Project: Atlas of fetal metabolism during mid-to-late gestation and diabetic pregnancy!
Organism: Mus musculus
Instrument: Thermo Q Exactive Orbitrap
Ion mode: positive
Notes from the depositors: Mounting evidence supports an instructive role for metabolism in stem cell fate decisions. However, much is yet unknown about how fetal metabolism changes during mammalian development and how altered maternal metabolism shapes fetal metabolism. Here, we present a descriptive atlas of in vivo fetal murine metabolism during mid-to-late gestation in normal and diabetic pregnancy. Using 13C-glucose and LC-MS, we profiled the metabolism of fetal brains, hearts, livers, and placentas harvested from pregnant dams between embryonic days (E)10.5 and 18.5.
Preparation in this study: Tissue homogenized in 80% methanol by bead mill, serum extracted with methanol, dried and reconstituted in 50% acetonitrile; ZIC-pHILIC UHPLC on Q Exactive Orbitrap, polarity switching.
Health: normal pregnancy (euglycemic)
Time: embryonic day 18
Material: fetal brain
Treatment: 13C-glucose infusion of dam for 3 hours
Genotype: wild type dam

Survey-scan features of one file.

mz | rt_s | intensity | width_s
528.9396 | 636 | 2.0e4 | 27
541.9811 | 636 | 1.9e4 | 21
604.9193 | 636 | 1.8e4 | 21
171.1375 | 636 | 1.7e4 | 119
528.9241 | 636 | 1.4e4 | 20
507.0277 | 636 | 1.4e4 | 20
626.9014 | 636 | 1.3e4 | 17
152.0559 | 636 | 1.3e4 | 24
927.9991 | 636 | 1.2e4 | 13
192.1673 | 636 | 1.1e4 | 113
117.0660 | 636 | 1.1e4 | 130
150.0864 | 636 | 1.1e4 | 50
308.0719 | 636 | 8.7e3 | 20
330.2019 | 636 | 8.1e3 | 30
205.1294 | 636 | 8.0e3 | 17
128.1071 | 636 | 7.6e3 | 27
97.0281 | 636 | 7.6e3 | 20
274.2735 | 636 | 6.2e3 | 31
211.0641 | 639 | 1.4e5 | 20
212.0683 | 639 | 1.0e5 | 20
212.0105 | 639 | 9.1e4 | 28
298.1868 | 639 | 4.6e4 | 47
193.0341 | 639 | 3.9e4 | 20
213.0707 | 639 | 3.7e4 | 17
270.0725 | 639 | 2.0e4 | 14
569.9527 | 639 | 2.0e4 | 24
269.0692 | 639 | 1.9e4 | 14
233.1493 | 639 | 1.5e4 | 20
244.1901 | 639 | 1.4e4 | 124
214.0742 | 639 | 1.1e4 | 14
144.1382 | 639 | 9.7e3 | 24
134.0811 | 639 | 8.6e3 | 117
201.1233 | 639 | 6.7e3 | 31
216.0192 | 643 | 1.9e5 | 17
217.0226 | 643 | 1.5e5 | 17
212.0586 | 643 | 1.0e5 | 41
230.9898 | 643 | 9.4e4 | 17
297.0562 | 643 | 9.0e4 | 28
268.0657 | 643 | 5.8e4 | 17
189.1317 | 643 | 5.6e4 | 20
218.0259 | 643 | 4.4e4 | 17
298.0594 | 643 | 3.9e4 | 24
256.0296 | 643 | 3.8e4 | 24
189.1692 | 643 | 3.6e4 | 20
190.1568 | 643 | 3.5e4 | 24
296.0971 | 643 | 3.5e4 | 20
231.9930 | 643 | 3.4e4 | 17
299.0626 | 643 | 2.9e4 | 20
224.0760 | 643 | 2.8e4 | 20
232.9967 | 643 | 2.8e4 | 17
238.0918 | 643 | 2.4e4 | 20
147.0287 | 643 | 1.9e4 | 14
189.1482 | 643 | 1.8e4 | 95
297.1005 | 643 | 1.5e4 | 14
189.1237 | 643 | 1.5e4 | 27
274.0401 | 643 | 1.4e4 | 24
219.0296 | 643 | 1.4e4 | 14
257.0331 | 643 | 1.3e4 | 24
164.1280 | 643 | 1.2e4 | 41
194.0374 | 643 | 1.2e4 | 14
258.0364 | 643 | 1.2e4 | 17
298.1036 | 643 | 1.2e4 | 14
270.1806 | 643 | 1.1e4 | 69
238.0012 | 643 | 1.0e4 | 41
171.0884 | 643 | 1.0e4 | 56
166.0974 | 643 | 9.2e3 | 127
239.0044 | 643 | 9.1e3 | 27
272.0073 | 643 | 8.6e3 | 13
92.0710 | 643 | 7.4e3 | 83
370.2330 | 643 | 7.2e3 | 41
264.0709 | 646 | 5.7e4 | 17
606.0832 | 646 | 4.9e4 | 17
212.1317 | 646 | 4.7e4 | 14
189.0917 | 646 | 3.5e4 | 13
236.9979 | 646 | 3.1e4 | 31
368.0403 | 646 | 2.1e4 | 17
278.0116 | 646 | 2.0e4 | 31
243.0259 | 646 | 1.8e4 | 31
286.0529 | 646 | 1.8e4 | 13
609.0926 | 646 | 1.2e4 | 14
299.0536 | 646 | 1.1e4 | 20
95.0608 | 646 | 9.7e3 | 110
341.0025 | 650 | 1.9e5 | 31
347.0227 | 650 | 1.8e4 | 27
359.0323 | 650 | 9.9e3 | 21
369.2488 | 653 | 1.1e5 | 24
406.1448 | 653 | 6.6e4 | 17
322.9919 | 653 | 4.4e4 | 31
185.1283 | 653 | 2.7e4 | 24
344.0127 | 653 | 1.9e4 | 31
363.9880 | 653 | 1.3e4 | 34
188.1755 | 653 | 1.2e4 | 70
225.0157 | 653 | 1.1e4 | 24
483.9909 | 656 | 2.0e5 | 24
133.0797 | 656 | 5.4e4 | 13
522.9866 | 656 | 2.6e4 | 27
546.9858 | 656 | 2.4e4 | 27
505.9740 | 656 | 2.0e4 | 27
402.2258 | 656 | 9.4e3 | 17
603.9365 | 656 | 8.6e3 | 21
365.9944 | 656 | 6.5e3 | 21
404.0246 | 656 | 6.5e3 | 21
357.2488 | 660 | 9.9e4 | 27
344.1842 | 660 | 6.2e4 | 21
505.9579 | 660 | 5.5e4 | 27
133.1132 | 660 | 5.2e4 | 24
133.1390 | 660 | 4.3e4 | 14
134.0943 | 660 | 3.3e4 | 25
136.1071 | 660 | 3.2e4 | 28
527.0331 | 660 | 2.2e4 | 20
527.9400 | 660 | 1.8e4 | 24
70.0658 | 660 | 1.4e4 | 25
177.0867 | 660 | 9.4e3 | 21
137.1103 | 660 | 9.0e3 | 21
133.1178 | 660 | 7.0e3 | 17
155.0789 | 663 | 5.9e4 | 25
306.0924 | 663 | 5.8e4 | 21
464.0803 | 663 | 4.3e4 | 17
179.1283 | 663 | 2.0e4 | 27
328.0743 | 663 | 1.9e4 | 21
177.0609 | 663 | 1.7e4 | 21
195.0589 | 663 | 1.3e4 | 21
196.0929 | 663 | 9.2e3 | 17
118.0520 | 663 | 8.3e3 | 21
369.0046 | 663 | 7.3e3 | 21
551.9525 | 663 | 5.7e3 | 24
133.0561 | 667 | 5.0e4 | 21
133.1141 | 667 | 4.8e4 | 17
163.1075 | 667 | 2.5e4 | 28
340.0623 | 667 | 1.7e4 | 38
434.9841 | 667 | 9.6e3 | 17
133.0758 | 667 | 9.6e3 | 21
157.0857 | 667 | 6.3e3 | 48
306.0748 | 670 | 5.3e4 | 21
424.1011 | 670 | 4.1e4 | 17
372.0343 | 670 | 3.9e4 | 28
133.1370 | 670 | 2.9e4 | 31
434.1399 | 670 | 1.4e4 | 17
328.0568 | 670 | 9.4e3 | 14
158.9219 | 670 | 9.1e3 | 60
142.9480 | 674 | 6.2e4 | 80
250.0375 | 674 | 1.9e4 | 35
201.9725 | 674 | 1.8e4 | 66
446.0830 | 674 | 8.7e3 | 14
243.1575 | 674 | 8.2e3 | 14
232.1649 | 674 | 7.6e3 | 14
104.0673 | 674 | 5.0e3 | 42
203.0064 | 677 | 3.8e4 | 130
144.1018 | 677 | 3.2e4 | 32
164.9299 | 677 | 2.2e4 | 66
340.0185 | 677 | 1.6e4 | 21
223.9540 | 677 | 1.5e4 | 63
312.9995 | 677 | 5.4e3 | 39
200.1835 | 677 | 5.3e3 | 42
183.1101 | 681 | 3.4e4 | 21
122.0064 | 681 | 3.4e4 | 66
161.0738 | 681 | 2.6e4 | 21
161.1818 | 681 | 2.4e4 | 24
988.7064 | 681 | 2.2e4 | 18
242.9989 | 681 | 1.2e4 | 69
161.1339 | 681 | 1.2e4 | 14
161.1494 | 681 | 1.1e4 | 32
96.9577 | 681 | 9.2e3 | 56
362.9843 | 684 | 7.0e4 | 24
372.2154 | 684 | 5.9e4 | 21
384.9663 | 684 | 2.1e4 | 56
162.1254 | 684 | 1.9e4 | 24
188.1391 | 684 | 1.7e4 | 21
933.7223 | 684 | 1.6e4 | 31
205.0924 | 684 | 1.3e4 | 21
933.9452 | 684 | 1.2e4 | 52
988.8859 | 684 | 1.0e4 | 21
440.9618 | 684 | 9.1e3 | 49
140.0211 | 684 | 6.2e3 | 66
159.1239 | 684 | 5.4e3 | 17
113.0712 | 684 | 5.4e3 | 32
180.9038 | 684 | 5.0e3 | 32
358.0290 | 688 | 1.3e5 | 21
988.6458 | 688 | 2.4e4 | 24
988.4725 | 688 | 1.9e4 | 31
933.6667 | 688 | 1.9e4 | 21
988.8230 | 688 | 1.6e4 | 35
625.0053 | 688 | 9.6e3 | 14
244.0330 | 688 | 7.1e3 | 46
205.1181 | 688 | 6.3e3 | 24
116.1069 | 688 | 5.7e3 | 39
598.0667 | 691 | 1.2e5 | 21
603.0234 | 691 | 3.1e4 | 21
405.0087 | 691 | 2.2e4 | 21
988.5904 | 691 | 1.7e4 | 24
933.8331 | 691 | 1.5e4 | 45
601.0763 | 691 | 1.2e4 | 14
422.0352 | 691 | 1.1e4 | 18
988.9379 | 691 | 8.8e3 | 28
151.0864 | 691 | 6.0e3 | 35
104.0744 | 691 | 5.6e3 | 21
177.1020 | 695 | 1.0e5 | 42
160.0755 | 695 | 8.2e4 | 49
988.5304 | 695 | 2.6e4 | 21
203.1502 | 695 | 1.1e4 | 18
933.8914 | 695 | 9.8e3 | 32
143.0484 | 695 | 8.0e3 | 56
567.9455 | 695 | 7.6e3 | 18
205.0041 | 695 | 6.6e3 | 42
523.9968 | 698 | 1.9e5 | 28
563.9762 | 698 | 4.6e4 | 28
562.9925 | 698 | 3.0e4 | 28
545.9797 | 698 | 2.9e4 | 25
261.1205 | 698 | 2.6e4 | 76
586.9928 | 698 | 2.5e4 | 28
160.1078 | 698 | 2.0e4 | 35
585.9585 | 698 | 1.8e4 | 25
212.0738 | 698 | 1.7e4 | 59
581.0032 | 698 | 1.7e4 | 28
217.9498 | 698 | 1.7e4 | 73
545.9627 | 698 | 1.4e4 | 21
643.9417 | 698 | 1.0e4 | 18
561.9431 | 698 | 8.9e3 | 25
583.9248 | 698 | 8.2e3 | 14
219.9828 | 698 | 7.4e3 | 49
179.0275 | 698 | 7.3e3 | 35
541.0232 | 698 | 5.8e3 | 14
375.9369 | 698 | 5.6e3 | 25
201.1232 | 698 | 5.0e3 | 25
198.0008 | 702 | 9.1e3 | 69
239.9319 | 702 | 7.8e3 | 53
280.9833 | 702 | 6.0e3 | 52
128.9535 | 706 | 3.4e4 | 66
120.9724 | 706 | 2.2e4 | 63
186.9439 | 706 | 1.8e4 | 52
144.9273 | 706 | 1.7e4 | 63
162.9288 | 706 | 1.6e4 | 59
220.9248 | 706 | 1.5e4 | 66
203.0525 | 706 | 1.4e4 | 46
274.0565 | 706 | 1.2e4 | 56
202.9214 | 706 | 1.2e4 | 56
168.9458 | 706 | 9.7e3 | 56
202.0683 | 706 | 8.0e3 | 32
277.0944 | 706 | 8.0e3 | 53
239.9637 | 706 | 6.0e3 | 35
388.1887 | 706 | 5.6e3 | 28
346.9810 | 706 | 5.3e3 | 21
325.1598 | 709 | 8.3e4 | 25
130.0862 | 709 | 7.5e4 | 11
193.0946 | 709 | 3.7e4 | 56
137.9837 | 709 | 3.2e4 | 73
209.0687 | 709 | 2.3e4 | 31
163.0326 | 709 | 1.7e4 | 56
275.0904 | 709 | 1.5e4 | 73
203.9555 | 709 | 1.5e4 | 52
256.0585 | 709 | 1.4e4 | 63
487.2120 | 709 | 1.3e4 | 21
197.0084 | 709 | 1.1e4 | 56
136.9497 | 709 | 6.4e3 | 39
274.1756 | 709 | 6.3e3 | 53
251.1596 | 713 | 8.1e4 | 24
236.0728 | 713 | 1.8e4 | 429
347.1415 | 713 | 1.8e4 | 24
291.0680 | 713 | 1.2e4 | 70
180.0617 | 713 | 8.9e3 | 52
297.9599 | 713 | 8.4e3 | 52
405.1985 | 713 | 7.1e3 | 42
251.9776 | 713 | 5.4e3 | 18
257.1529 | 716 | 8.3e4 | 52
84.0810 | 716 | 4.1e4 | 14
257.1795 | 716 | 1.7e4 | 17
268.1627 | 716 | 1.5e4 | 17
89.1078 | 716 | 1.2e4 | 76
311.0347 | 716 | 8.7e3 | 17
147.1055 | 719 | 1.4e5 | 23
255.0970 | 719 | 8.3e4 | 34
209.0745 | 719 | 7.0e4 | 24
260.1713 | 719 | 3.2e4 | 27
266.0783 | 719 | 3.1e4 | 24
204.1341 | 719 | 3.0e4 | 24
231.0689 | 719 | 2.8e4 | 24
249.0668 | 719 | 2.5e4 | 21
267.0585 | 719 | 2.2e4 | 17
670.1018 | 719 | 1.7e4 | 21
289.0406 | 719 | 1.3e4 | 13
487.1071 | 719 | 9.5e3 | 14
158.0963 | 719 | 9.4e3 | 110
82.0143 | 719 | 9.2e3 | 83
279.1010 | 719 | 8.9e3 | 113
217.1793 | 719 | 8.9e3 | 52
192.1592 | 719 | 8.4e3 | 45
173.1170 | 719 | 6.6e3 | 90
315.1995 | 723 | 1.8e5 | 17
185.0685 | 723 | 1.1e5 | 17
337.1814 | 723 | 9.7e4 | 17
250.0504 | 723 | 9.1e4 | 62
212.1772 | 723 | 8.6e4 | 24
251.1346 | 723 | 8.2e4 | 23
129.1021 | 723 | 8.0e4 | 13
210.1084 | 723 | 7.7e4 | 23
146.1651 | 723 | 7.2e4 | 38
359.1635 | 723 | 6.2e4 | 17
267.1123 | 723 | 6.1e4 | 23
337.1689 | 723 | 6.0e4 | 17
229.1542 | 723 | 4.5e4 | 27
461.2924 | 723 | 4.4e4 | 13
123.5943 | 723 | 4.0e4 | 20
267.0710 | 723 | 3.5e4 | 20
289.0528 | 723 | 3.2e4 | 17
147.1274 | 723 | 3.2e4 | 24
353.1463 | 723 | 2.9e4 | 14
207.0505 | 723 | 2.8e4 | 17
247.1778 | 723 | 2.6e4 | 20
363.0456 | 723 | 2.6e4 | 20
988.7051 | 723 | 2.4e4 | 40
225.0519 | 723 | 2.4e4 | 17
402.1638 | 723 | 2.3e4 | 14
423.1819 | 723 | 1.9e4 | 20
435.1582 | 723 | 1.7e4 | 14
435.1453 | 723 | 1.7e4 | 14
207.0918 | 723 | 1.7e4 | 23
74.0237 | 723 | 1.5e4 | 13
454.1950 | 723 | 1.3e4 | 14
288.1312 | 723 | 1.2e4 | 20
173.1090 | 723 | 1.1e4 | 17
224.1280 | 723 | 1.1e4 | 45
150.0266 | 723 | 8.1e3 | 35
256.1750 | 723 | 7.9e3 | 56
191.1023 | 726 | 1.7e5 | 27
79.0218 | 726 | 1.3e5 | 37
84.0814 | 726 | 1.2e5 | 20
315.1870 | 726 | 1.2e5 | 17
226.0858 | 726 | 6.6e4 | 23
331.1644 | 726 | 5.5e4 | 17
413.1635 | 726 | 4.8e4 | 14
340.1891 | 726 | 3.9e4 | 20
317.2176 | 726 | 3.9e4 | 20
212.1389 | 726 | 2.4e4 | 24
112.0759 | 726 | 2.1e4 | 34
139.0501 | 726 | 1.6e4 | 230
211.0720 | 726 | 1.1e4 | 17
399.1557 | 726 | 9.9e3 | 14
201.1121 | 726 | 9.8e3 | 120
171.1451 | 726 | 9.5e3 | 20
242.1575 | 726 | 9.3e3 | 35
212.1266 | 729 | 1.2e5 | 13
512.1467 | 729 | 4.0e4 | 13
621.5682 | 729 | 2.9e4 | 20
636.2540 | 729 | 2.4e4 | 13
130.1021 | 729 | 1.8e4 | 20
246.2209 | 729 | 1.8e4 | 24
988.4703 | 729 | 1.5e4 | 23
238.1795 | 729 | 1.2e4 | 265
256.1005 | 729 | 9.6e3 | 27
490.1645 | 733 | 1.6e5 | 17
147.0950 | 733 | 1.0e5 | 20
174.1235 | 733 | 5.7e4 | 23
147.1247 | 733 | 5.4e4 | 17
147.0990 | 733 | 4.8e4 | 27
490.1498 | 733 | 4.4e4 | 23
506.1282 | 733 | 4.2e4 | 20
306.0813 | 733 | 3.1e4 | 20
212.0700 | 733 | 2.0e4 | 40
385.2437 | 733 | 2.0e4 | 13
225.0898 | 733 | 1.7e4 | 37
104.0726 | 733 | 1.1e4 | 23
147.1591 | 736 | 1.9e5 | 27
73.9020 | 736 | 6.3e4 | 13
811.2232 | 736 | 4.3e4 | 20
679.2695 | 736 | 3.2e4 | 13
492.1393 | 736 | 2.9e4 | 23
546.1590 | 736 | 2.7e4 | 16
212.1179 | 736 | 2.6e4 | 17
128.0706 | 736 | 1.6e4 | 53
262.0501 | 736 | 1.4e4 | 34
180.0862 | 736 | 1.4e4 | 82
162.0759 | 736 | 1.3e4 | 213
173.1284 | 736 | 1.2e4 | 342
183.1015 | 736 | 1.0e4 | 44
83.0609 | 736 | 9.6e3 | 82
447.3455 | 736 | 9.5e3 | 99
194.0445 | 739 | 1.5e5 | 20
212.0613 | 739 | 1.3e5 | 64
256.1650 | 739 | 1.2e5 | 306
212.1296 | 739 | 1.1e5 | 60
212.0114 | 739 | 1.0e5 | 50
533.1638 | 739 | 9.0e4 | 20
643.1450 | 739 | 8.4e4 | 17
147.0763 | 739 | 7.2e4 | 37
326.0893 | 739 | 5.9e4 | 17
136.0215 | 739 | 4.9e4 | 477
571.1196 | 739 | 4.8e4 | 20
129.0173 | 739 | 3.3e4 | 14
348.0717 | 739 | 2.9e4 | 20
212.0781 | 739 | 2.4e4 | 53
176.0338 | 739 | 2.3e4 | 17
382.1999 | 739 | 2.2e4 | 26
743.1037 | 739 | 2.2e4 | 17
343.9917 | 739 | 2.1e4 | 14
111.0068 | 739 | 2.0e4 | 17
827.1964 | 739 | 1.8e4 | 13
171.1377 | 739 | 1.8e4 | 67
365.2064 | 739 | 1.8e4 | 74
222.0394 | 739 | 1.8e4 | 14
828.0870 | 739 | 1.6e4 | 61
